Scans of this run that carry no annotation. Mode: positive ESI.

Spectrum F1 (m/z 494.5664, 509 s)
494.563: 10000, 214.900: 1160, 133.087: 1065, 265.001: 1049, 365.236: 1033, 251.059: 986
242.284: 875, 120.002: 811, 159.097: 811, 441.211: 763, 256.144: 684, 270.325: 684
271.309: 668, 363.173: 668, 396.187: 668, 266.131: 652, 311.888: 652, 313.139: 652
364.185: 636, 307.104: 588, 418.802: 588, 489.361: 540

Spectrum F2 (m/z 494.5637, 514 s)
494.565: 10000, 363.166: 2083, 251.048: 1442, 441.217: 1121, 154.942: 1082, 162.050: 948
210.978: 921, 420.231: 814, 308.110: 801, 307.112: 788, 419.233: 788, 365.185: 748
340.291: 734, 438.082: 734, 176.098: 707, 475.298: 694, 134.999: 668, 252.053: 668
240.280: 641, 442.207: 627, 271.332: 614, 363.297: 587

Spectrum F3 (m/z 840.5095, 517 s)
184.072: 10000, 780.547: 6328, 146.985: 2124, 597.506: 1947, 781.557: 1792, 838.627: 1704
575.499: 1659, 127.148: 1593, 710.489: 1438, 840.515: 1416, 420.830: 1394, 142.124: 1350
305.973: 1350, 837.566: 1350, 736.511: 1327, 774.596: 1305, 389.297: 1283, 446.868: 1283
758.557: 1261, 365.312: 1239, 725.560: 1217, 207.997: 1194

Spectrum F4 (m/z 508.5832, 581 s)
508.582: 10000, 207.109: 1786, 176.111: 1719, 140.107: 1652, 172.122: 1428, 285.290: 1428
256.298: 1361, 286.150: 1317, 283.276: 1250, 125.096: 1183, 137.093: 1183, 254.240: 1183
145.104: 1071, 283.329: 1071, 204.927: 1005, 506.331: 938, 302.796: 893, 505.293: 893
275.055: 870, 287.339: 848, 365.130: 848, 506.559: 781

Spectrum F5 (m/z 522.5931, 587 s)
522.590: 10000, 520.590: 1982, 288.941: 1471, 252.880: 1407, 339.294: 1407, 104.006: 1385
326.958: 1365, 322.195: 1322, 117.089: 1215, 312.376: 1172, 348.340: 1151, 347.194: 1130
241.264: 1109, 270.308: 1109, 282.309: 1109, 133.086: 1088, 284.937: 1088, 475.350: 1066
297.057: 1045, 326.883: 981, 271.165: 959, 464.529: 938

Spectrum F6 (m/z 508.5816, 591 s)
508.580: 10000, 256.307: 1329, 277.147: 1144, 344.083: 1129, 265.179: 1113, 82.899: 1020
254.246: 1020, 304.921: 1005, 337.111: 1005, 123.079: 974, 379.236: 974, 321.121: 850
85.100: 819, 182.903: 819, 401.002: 819, 209.017: 788, 466.199: 773, 506.269: 773
176.064: 757, 107.063: 742, 310.315: 742, 258.306: 726

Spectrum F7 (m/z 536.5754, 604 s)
536.575: 10000, 284.291: 1431, 282.276: 637, 283.275: 403, 494.935: 397, 174.057: 392
143.979: 370, 148.011: 370, 257.970: 364, 407.227: 364, 464.032: 348, 158.148: 337
318.782: 337, 195.093: 332, 194.865: 327, 213.094: 327, 214.213: 327, 445.327: 321
176.066: 316, 206.975: 316, 238.913: 316, 85.098: 310

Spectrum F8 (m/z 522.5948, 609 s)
522.589: 10000, 520.570: 2169, 124.084: 1382, 270.319: 1204, 284.300: 1115, 268.290: 1100
285.294: 1070, 226.957: 1010, 147.014: 981, 152.004: 951, 252.151: 906, 254.296: 876
391.228: 862, 305.177: 817, 296.094: 743, 88.074: 728, 104.012: 728, 221.116: 728
386.114: 714, 467.279: 714, 365.130: 698, 320.865: 669

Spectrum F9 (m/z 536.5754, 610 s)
536.574: 10000, 285.298: 1340, 282.278: 1223, 284.291: 1193, 326.336: 422, 233.026: 398
443.994: 349, 239.236: 344, 247.241: 344, 264.263: 334, 283.279: 329, 340.357: 324
184.892: 319, 207.141: 319, 148.009: 309, 207.121: 309, 334.885: 304, 125.134: 300
308.014: 300, 99.886: 294, 186.181: 294, 80.947: 290

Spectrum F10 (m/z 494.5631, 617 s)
494.563: 10000, 365.165: 1611, 253.044: 1277, 309.102: 991, 366.172: 979, 134.019: 930
89.060: 855, 462.243: 830, 260.219: 793, 307.107: 743, 270.322: 731, 353.168: 731
96.922: 719, 85.101: 682, 185.891: 669, 271.312: 669, 271.194: 657, 357.192: 645
184.889: 632, 242.274: 632, 254.043: 632, 467.563: 632

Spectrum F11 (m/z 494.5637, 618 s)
494.561: 10000, 253.042: 1335, 365.156: 965, 310.102: 731, 309.099: 721, 463.265: 653
255.285: 643, 104.061: 614, 380.145: 614, 228.950: 594, 186.976: 585, 370.019: 575
242.284: 536, 245.095: 536, 184.895: 526, 206.906: 497, 366.175: 478, 421.221: 468
203.049: 448, 153.104: 439, 185.893: 439, 271.057: 429

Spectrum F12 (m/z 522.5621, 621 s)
522.560: 10000, 152.005: 1900, 134.019: 1435, 371.187: 1377, 184.891: 1357, 170.968: 1299
195.137: 1299, 250.881: 1260, 225.012: 1241, 520.306: 1221, 406.462: 1124, 520.582: 1105
361.977: 1066, 177.073: 1027, 519.880: 1027, 138.908: 1008, 203.129: 1008, 263.192: 1008
337.116: 988, 518.259: 988, 520.474: 988, 252.271: 950

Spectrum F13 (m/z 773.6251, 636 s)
184.072: 10000, 164.006: 2443, 185.074: 2131, 731.493: 2051, 729.482: 1383, 387.287: 1301
463.222: 1141, 147.116: 1129, 631.502: 1118, 773.634: 1002, 732.487: 898, 190.023: 829
125.005: 795, 233.172: 795, 616.419: 795, 226.964: 784, 610.528: 784, 268.856: 749
184.045: 714, 230.002: 714, 336.324: 714, 710.511: 714

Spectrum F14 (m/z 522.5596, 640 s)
522.563: 10000, 520.580: 1140, 201.015: 848, 254.289: 785, 104.010: 747, 340.352: 747
360.884: 747, 381.324: 734, 214.102: 721, 513.526: 721, 172.171: 709, 384.218: 709
106.952: 696, 185.883: 696, 209.203: 696, 299.339: 684, 224.124: 671, 284.719: 671
210.885: 658, 420.019: 658, 90.974: 646, 125.083: 646

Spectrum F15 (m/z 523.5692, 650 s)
523.562: 10000, 282.315: 4120, 149.102: 3159, 208.066: 2839, 455.376: 2839, 80.961: 2641
184.976: 2641, 256.262: 2521, 176.067: 2481, 381.323: 2481, 295.203: 2441, 344.802: 2441
385.275: 2441, 151.109: 2321, 233.029: 2281, 483.534: 2281, 90.986: 2241, 226.251: 2241
104.008: 2201, 268.301: 2201, 270.273: 2161, 184.885: 2081

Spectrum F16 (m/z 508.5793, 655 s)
508.580: 10000, 256.299: 1309, 107.049: 710, 124.084: 663, 255.289: 654, 135.001: 635
254.280: 635, 230.025: 617, 202.902: 608, 395.012: 589, 168.036: 570, 212.201: 570
453.206: 570, 283.118: 551, 105.008: 542, 162.998: 542, 226.951: 542, 242.853: 523
274.103: 523, 246.239: 514, 353.075: 505, 165.929: 495

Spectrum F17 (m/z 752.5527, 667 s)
361.269: 10000, 387.294: 2925, 203.177: 2452, 610.524: 2311, 362.278: 1958, 390.273: 1746
191.181: 1721, 446.817: 1721, 390.308: 1698, 109.111: 1627, 567.282: 1627, 681.720: 1580
216.921: 1556, 158.962: 1533, 211.203: 1486, 750.561: 1486, 185.092: 1462, 189.157: 1462
201.164: 1462, 209.001: 1462, 175.149: 1439, 205.983: 1439

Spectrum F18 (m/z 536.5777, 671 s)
536.580: 10000, 282.279: 2029, 284.295: 763, 176.064: 665, 184.889: 639, 114.925: 541
219.065: 515, 128.150: 496, 111.070: 483, 461.315: 457, 206.910: 450, 271.297: 450
254.287: 444, 135.002: 437, 177.103: 437, 295.887: 424, 497.297: 424, 283.963: 417
191.014: 411, 134.031: 404, 176.086: 398, 263.964: 398

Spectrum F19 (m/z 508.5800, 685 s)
508.580: 10000, 256.261: 3413, 282.276: 1500, 80.948: 1412, 257.260: 1362, 147.015: 1312
242.284: 950, 195.977: 850, 501.814: 825, 102.089: 800, 198.865: 800, 148.935: 787
255.922: 787, 271.322: 787, 313.126: 762, 386.181: 750, 134.017: 737, 158.965: 737
88.078: 725, 449.326: 725, 506.324: 725, 171.031: 712

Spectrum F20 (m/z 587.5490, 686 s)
587.549: 10000, 226.955: 3699, 190.020: 2700, 90.978: 2360, 519.341: 1898, 135.003: 1849
132.984: 1776, 171.013: 1630, 313.281: 1630, 208.887: 1558, 319.131: 1533, 448.972: 1509
308.954: 1484, 467.164: 1460, 156.983: 1411, 162.045: 1411, 294.121: 1411, 285.240: 1387
295.890: 1387, 176.067: 1362, 216.931: 1362, 257.834: 1338

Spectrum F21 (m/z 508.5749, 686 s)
508.575: 10000, 256.260: 1290, 90.978: 993, 343.990: 980, 216.923: 877, 228.024: 864
207.069: 838, 261.182: 838, 298.346: 838, 161.031: 826, 88.076: 813, 206.890: 799
225.074: 799, 123.002: 787, 176.066: 774, 303.958: 774, 191.016: 761, 175.966: 748
210.046: 748, 313.314: 748, 116.105: 736, 105.144: 709

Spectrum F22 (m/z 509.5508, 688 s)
509.544: 10000, 256.263: 3145, 80.946: 2889, 284.292: 2424, 380.443: 1772, 176.066: 1747
313.899: 1724, 221.152: 1608, 168.941: 1538, 276.018: 1538, 128.035: 1515, 148.035: 1515
268.285: 1515, 216.926: 1492, 116.106: 1444, 256.295: 1444, 337.294: 1444, 403.109: 1421
507.561: 1421, 226.951: 1398, 179.209: 1375, 258.948: 1375

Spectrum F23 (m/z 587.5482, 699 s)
587.548: 10000, 162.052: 2144, 233.029: 1134, 221.920: 955, 314.869: 955, 147.019: 941
104.006: 927, 358.054: 913, 362.950: 885, 483.228: 885, 271.058: 858, 158.955: 830
184.888: 802, 226.950: 789, 170.968: 760, 368.954: 747, 283.142: 733, 413.227: 733
411.261: 719, 185.886: 706, 381.193: 706, 318.999: 692

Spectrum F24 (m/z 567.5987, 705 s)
310.309: 10000, 282.277: 5508, 299.305: 3706, 311.313: 2722, 327.334: 2656, 309.325: 2279
565.336: 1770, 281.296: 1721, 176.063: 1426, 283.281: 1426, 295.897: 1377, 107.090: 1344
371.161: 1328, 135.002: 1213, 160.037: 1213, 282.216: 1131, 564.619: 1082, 376.820: 1049
226.952: 984, 329.336: 967, 281.352: 951, 374.227: 951

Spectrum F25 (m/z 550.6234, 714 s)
550.620: 10000, 508.546: 5356, 509.545: 3289, 218.931: 1632, 219.921: 1632, 176.060: 1586
253.934: 1586, 158.966: 1517, 226.948: 1517, 200.945: 1494, 510.539: 1471, 310.958: 1448
216.922: 1426, 185.888: 1403, 268.292: 1333, 256.911: 1310, 233.026: 1241, 343.227: 1241
270.969: 1196, 313.149: 1196, 155.973: 1172, 327.116: 1172

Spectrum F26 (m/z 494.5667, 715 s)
494.560: 10000, 162.998: 8345, 300.132: 4915, 134.019: 4343, 140.065: 3943, 176.072: 3943
220.004: 3943, 208.887: 3887, 288.945: 3601, 163.023: 3486, 326.876: 3486, 80.950: 3428
104.009: 3428, 184.976: 3372, 241.097: 3315, 195.966: 3257, 90.977: 3201, 122.056: 3201
231.139: 3201, 324.895: 3142, 440.283: 3142, 138.910: 3030

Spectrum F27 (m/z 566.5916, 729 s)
282.277: 10000, 310.310: 6973, 311.313: 4719, 281.298: 3513, 300.321: 3406, 226.951: 3057
327.336: 2976, 135.002: 2788, 309.331: 2708, 283.285: 2573, 328.345: 2520, 218.917: 1984
285.297: 1823, 315.883: 1796, 168.044: 1770, 283.316: 1770, 521.582: 1743, 80.948: 1716
158.960: 1689, 547.269: 1689, 306.920: 1663, 205.907: 1636

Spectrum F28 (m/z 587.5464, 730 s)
587.551: 10000, 90.976: 1699, 216.920: 742, 437.097: 660, 109.078: 651, 177.070: 642
437.238: 633, 176.065: 588, 190.017: 588, 104.009: 579, 148.934: 579, 218.864: 579
246.881: 561, 585.323: 551, 226.951: 533, 406.938: 533, 296.913: 524, 133.009: 515
333.105: 515, 273.741: 506, 511.110: 506, 578.699: 506

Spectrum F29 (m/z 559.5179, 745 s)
559.514: 10000, 216.922: 3098, 226.952: 2634, 184.889: 1997, 158.963: 1377, 104.012: 1309
179.089: 1256, 218.888: 1256, 91.982: 1205, 91.016: 1153, 196.977: 1136, 290.793: 1136
337.247: 1136, 339.064: 1067, 152.964: 1050, 197.986: 1050, 296.328: 1050, 211.148: 1033
131.083: 1016, 287.150: 999, 515.312: 981, 216.957: 930

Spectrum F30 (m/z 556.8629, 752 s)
158.965: 10000, 269.067: 9229, 231.929: 8716, 502.588: 8589, 189.018: 8335, 191.030: 8335
255.228: 8076, 472.321: 7949, 102.093: 7563, 454.282: 7563, 197.128: 7437, 243.768: 7437
87.980: 7310, 195.968: 7310, 169.032: 7178, 442.303: 7051, 475.332: 7051, 133.086: 6924
162.995: 6924, 384.795: 6924, 216.922: 6797, 510.543: 6797

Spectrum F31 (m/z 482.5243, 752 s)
480.512: 10000, 218.919: 2438, 482.523: 2247, 337.102: 1809, 182.897: 1315, 399.962: 1295
162.047: 1276, 208.898: 1238, 203.058: 1200, 409.332: 1200, 91.980: 1105, 392.031: 1105
466.397: 1086, 163.000: 1047, 164.035: 1047, 254.042: 1047, 125.101: 1028, 190.017: 1028
358.964: 1028, 258.251: 1010, 316.837: 1010, 217.081: 991

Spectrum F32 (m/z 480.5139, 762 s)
480.513: 10000, 216.922: 7222, 218.920: 2089, 146.097: 1724, 226.953: 1552, 140.984: 1532
153.976: 1437, 176.067: 1379, 158.967: 1360, 135.008: 1342, 365.209: 1207, 229.944: 1149
142.900: 1130, 211.030: 1130, 211.998: 1130, 314.974: 1130, 150.984: 1111, 347.031: 1111
343.938: 1073, 421.168: 1073, 190.903: 1053, 133.082: 1035

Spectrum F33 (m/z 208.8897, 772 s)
150.065: 10000, 124.087: 2003, 165.115: 1989, 148.085: 1750, 149.074: 1647, 112.080: 1068
124.069: 1068, 155.140: 1039, 136.082: 1024, 111.055: 875, 121.080: 875, 109.080: 801
149.091: 801, 126.074: 771, 107.057: 757, 93.060: 682, 168.059: 682, 106.064: 668
166.096: 623, 123.086: 594, 151.087: 549, 132.077: 534

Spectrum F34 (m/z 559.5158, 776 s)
559.520: 10000, 162.051: 2448, 296.975: 2240, 158.964: 1870, 134.999: 1639, 242.848: 1593
317.216: 1593, 184.976: 1478, 357.146: 1478, 310.318: 1432, 265.892: 1409, 82.944: 1362
196.868: 1362, 311.885: 1362, 226.953: 1339, 163.018: 1316, 227.884: 1293, 290.857: 1247
298.969: 1224, 460.336: 1224, 100.919: 1178, 226.880: 1178

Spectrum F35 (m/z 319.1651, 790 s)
319.165: 10000, 213.113: 4050, 278.140: 1663, 261.107: 1578, 214.114: 1438, 263.107: 1006
173.093: 950, 186.108: 936, 215.089: 936, 317.159: 936, 260.210: 880, 101.940: 838
236.104: 810, 297.050: 810, 205.114: 796, 236.079: 796, 107.065: 782, 212.123: 782
238.110: 782, 317.205: 782, 158.967: 768, 262.112: 754

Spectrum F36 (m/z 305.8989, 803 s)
226.891: 10000, 190.870: 5908, 208.883: 3765, 215.899: 3088, 124.087: 2394, 206.886: 2181
224.907: 2065, 227.891: 2065, 172.859: 2008, 252.899: 1989, 94.955: 1699, 143.857: 1699
222.875: 1660, 218.895: 1544, 183.893: 1506, 126.935: 1448, 191.872: 1409, 225.890: 1332
195.896: 1274, 182.851: 1235, 237.906: 1216, 213.885: 1197

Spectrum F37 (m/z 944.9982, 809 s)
944.997: 10000, 90.976: 8736, 224.925: 7847, 941.492: 7594, 225.089: 7088, 810.516: 7088
524.322: 6962, 797.596: 6962, 342.200: 6835, 799.680: 6709, 96.984: 6456, 366.146: 6456
476.108: 6456, 569.462: 6330, 520.269: 6203, 569.325: 6203, 590.652: 6203, 702.556: 6077
851.598: 6077, 870.990: 6077, 795.520: 5950, 802.545: 5950

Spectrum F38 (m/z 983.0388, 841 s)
921.983: 10000, 922.994: 3418, 922.987: 1949, 923.772: 1332, 943.985: 1197, 574.136: 1139
923.989: 1120, 394.114: 1100, 914.864: 1042, 113.932: 984, 980.015: 984, 129.053: 965
722.651: 965, 355.041: 927, 614.780: 927, 885.721: 927, 944.985: 908, 585.783: 850
792.986: 830, 926.614: 830, 656.198: 811, 826.975: 792

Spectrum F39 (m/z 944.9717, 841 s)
944.969: 10000, 209.080: 8000, 771.707: 6330, 176.078: 6220, 804.768: 6220, 596.814: 5667
772.657: 5443, 630.879: 5110, 683.725: 4887, 658.680: 4667, 337.092: 4554, 708.580: 4333
708.707: 4333, 776.535: 4333, 760.559: 4220, 836.659: 4220, 845.601: 4220, 758.532: 4110
595.935: 4000, 681.170: 3887, 755.092: 3887, 861.041: 3887

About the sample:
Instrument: maXis
Study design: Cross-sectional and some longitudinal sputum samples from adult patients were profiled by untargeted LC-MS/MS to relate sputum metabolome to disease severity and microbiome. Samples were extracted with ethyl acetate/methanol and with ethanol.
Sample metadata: run type: blank; method: C18 reversed-phase, positive ESI, maXis qTOF
Project: Cross Sectional CF Sputum Samples
Keywords: cystic fibrosis, sputum
